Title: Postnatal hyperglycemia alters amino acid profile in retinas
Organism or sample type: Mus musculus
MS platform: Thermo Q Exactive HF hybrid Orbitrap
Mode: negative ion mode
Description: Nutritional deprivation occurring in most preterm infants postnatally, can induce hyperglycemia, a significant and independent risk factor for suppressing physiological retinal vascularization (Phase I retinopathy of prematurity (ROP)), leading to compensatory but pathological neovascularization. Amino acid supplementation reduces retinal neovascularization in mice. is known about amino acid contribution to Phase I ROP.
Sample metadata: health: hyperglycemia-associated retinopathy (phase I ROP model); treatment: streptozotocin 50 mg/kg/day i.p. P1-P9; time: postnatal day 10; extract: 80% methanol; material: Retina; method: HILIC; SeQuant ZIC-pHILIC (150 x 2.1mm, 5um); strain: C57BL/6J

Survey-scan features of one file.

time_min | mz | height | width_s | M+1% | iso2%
11.63 | 314.0967 | 3.3e4 | 10 | - | -
11.63 | 96.9836 | 3.3e4 | 20 | - | -
11.63 | 468.1292 | 3.2e4 | 14 | - | -
11.63 | 594.1412 | 2.4e4 | 11 | - | -
11.65 | 432.0875 | 1.9e5 | 11 | - | -
11.65 | 293.0988 | 1.1e5 | 11 | - | -
11.65 | 454.1264 | 1.1e5 | 11 | - | -
11.65 | 174.0871 | 1.0e5 | 16 | - | -
11.65 | 151.0552 | 4.3e4 | 12 | - | -
11.65 | 174.1220 | 4.3e4 | 21 | - | -
11.65 | 145.9488 | 4.2e4 | 14 | - | -
11.65 | 418.1025 | 3.9e4 | 12 | - | -
11.65 | 262.9728 | 3.2e4 | 16 | - | -
11.65 | 461.7721 | 2.9e4 | 20 | - | -
11.65 | 100.5638 | 2.4e4 | 21 | - | -
11.65 | 115.4435 | 2.3e4 | 18 | - | -
11.65 | 84.0443 | 2.1e4 | 18 | - | -
11.65 | 131.0704 | 1.9e4 | 31 | - | -
11.65 | 133.8874 | 1.9e4 | 29 | - | -
11.68 | 315.0808 | 1.6e5 | 10 | - | -
11.68 | 469.1261 | 1.4e5 | 8 | - | -
11.68 | 113.0345 | 1.2e5 | 15 | - | -
11.68 | 130.0862 | 6.7e4 | 133 | - | -
11.68 | 102.0358 | 6.1e4 | 10 | - | -
11.68 | 247.0930 | 5.1e4 | 11 | - | -
11.68 | 157.0860 | 3.4e4 | 21 | - | -
11.68 | 482.1215 | 3.3e4 | 13 | - | -
11.68 | 92.0241 | 3.0e4 | 17 | - | -
11.68 | 100.0392 | 2.7e4 | 46 | - | -
11.68 | 173.4102 | 2.6e4 | 14 | - | -
11.68 | 174.6723 | 2.5e4 | 11 | - | -
11.68 | 121.0395 | 2.2e4 | 17 | - | -
11.71 | 476.1649 | 1.6e5 | 10 | - | -
11.71 | 349.0886 | 1.3e5 | 11 | - | -
11.71 | 154.0264 | 9.0e4 | 16 | - | -
11.71 | 314.1120 | 8.7e4 | 11 | - | -
11.71 | 222.8685 | 6.0e4 | 17 | - | -
11.71 | 202.0024 | 4.0e4 | 10 | - | -
11.71 | 343.0758 | 3.4e4 | 14 | - | -
11.71 | 155.0644 | 3.3e4 | 18 | - | -
11.71 | 107.0653 | 3.0e4 | 12 | - | -
11.71 | 129.0910 | 2.7e4 | 15 | - | -
11.71 | 91.0285 | 2.4e4 | 15 | - | -
11.71 | 192.0324 | 2.4e4 | 17 | - | -
11.71 | 82.0285 | 2.3e4 | 16 | - | -
11.71 | 137.1034 | 2.2e4 | 35 | - | -
11.73 | 243.0747 | 6.5e4 | 14 | - | -
11.73 | 241.0114 | 6.3e4 | 16 | - | -
11.73 | 98.0236 | 6.0e4 | 18 | - | -
11.73 | 188.0668 | 3.7e4 | 14 | - | -
11.73 | 490.1392 | 3.6e4 | 10 | - | -
11.73 | 94.9964 | 3.1e4 | 6 | - | -
11.73 | 134.0480 | 2.4e4 | 14 | - | -
11.73 | 279.3445 | 2.2e4 | 26 | - | -
11.73 | 233.1540 | 2.2e4 | 27 | - | -
11.76 | 280.0354 | 1.6e5 | 12 | - | -
11.76 | 357.1067 | 1.2e5 | 13 | - | -
11.76 | 244.1271 | 7.8e4 | 14 | - | -
11.76 | 96.9855 | 6.2e4 | 17 | - | -
11.76 | 366.0674 | 4.4e4 | 24 | - | -
11.76 | 196.0218 | 4.4e4 | 16 | - | -
11.76 | 659.2317 | 4.1e4 | 8 | - | -
11.76 | 512.1780 | 4.1e4 | 8 | - | -
11.76 | 245.0557 | 3.7e4 | 20 | - | -
11.76 | 182.1021 | 3.1e4 | 13 | - | -
11.79 | 131.0338 | 1.4e5 | 15 | - | -
11.79 | 168.0423 | 1.3e5 | 14 | - | -
11.79 | 174.1651 | 8.1e4 | 11 | - | -
11.79 | 123.9920 | 7.2e4 | 15 | - | -
11.79 | 351.0936 | 6.6e4 | 16 | - | -
11.79 | 365.1246 | 5.5e4 | 11 | - | -
11.79 | 228.0635 | 4.8e4 | 14 | - | -
11.79 | 548.1907 | 4.2e4 | 8 | - | -
11.79 | 173.9156 | 4.0e4 | 11 | - | -
11.79 | 146.1412 | 4.0e4 | 11 | - | -
11.79 | 98.9727 | 3.9e4 | 12 | - | -
11.79 | 174.2057 | 3.1e4 | 15 | - | -
11.79 | 260.0883 | 2.2e4 | 17 | - | -
11.79 | 89.0079 | 2.1e4 | 54 | - | -
11.82 | 243.9897 | 8.0e4 | 15 | - | -
11.82 | 96.9510 | 5.9e4 | 14 | - | -
11.82 | 283.1044 | 3.7e4 | 19 | - | -
11.82 | 180.9510 | 3.3e4 | 14 | - | -
11.82 | 462.1495 | 2.7e4 | 8 | - | -
11.82 | 266.0409 | 2.3e4 | 8 | - | -
11.82 | 78.9451 | 1.9e4 | 14 | - | -
11.82 | 91.0051 | 1.9e4 | 42 | - | -
11.84 | 226.0480 | 5.2e4 | 14 | - | -
11.84 | 94.9625 | 3.1e4 | 70 | - | -
11.86 | 161.0557 | 8.2e4 | 14 | - | -
11.86 | 343.1272 | 7.6e4 | 9 | - | -
11.86 | 80.9640 | 7.5e4 | 50 | - | -
11.86 | 343.0909 | 6.9e4 | 14 | - | -
11.86 | 181.0130 | 6.1e4 | 23 | - | -
11.86 | 301.0650 | 4.5e4 | 11 | - | -
11.86 | 145.0505 | 3.5e4 | 9 | - | -
11.86 | 306.0497 | 3.2e4 | 9 | - | -
11.86 | 159.0288 | 3.1e4 | 30 | - | -
11.86 | 190.0346 | 2.9e4 | 7 | - | -
11.86 | 174.9847 | 2.2e4 | 7 | - | -
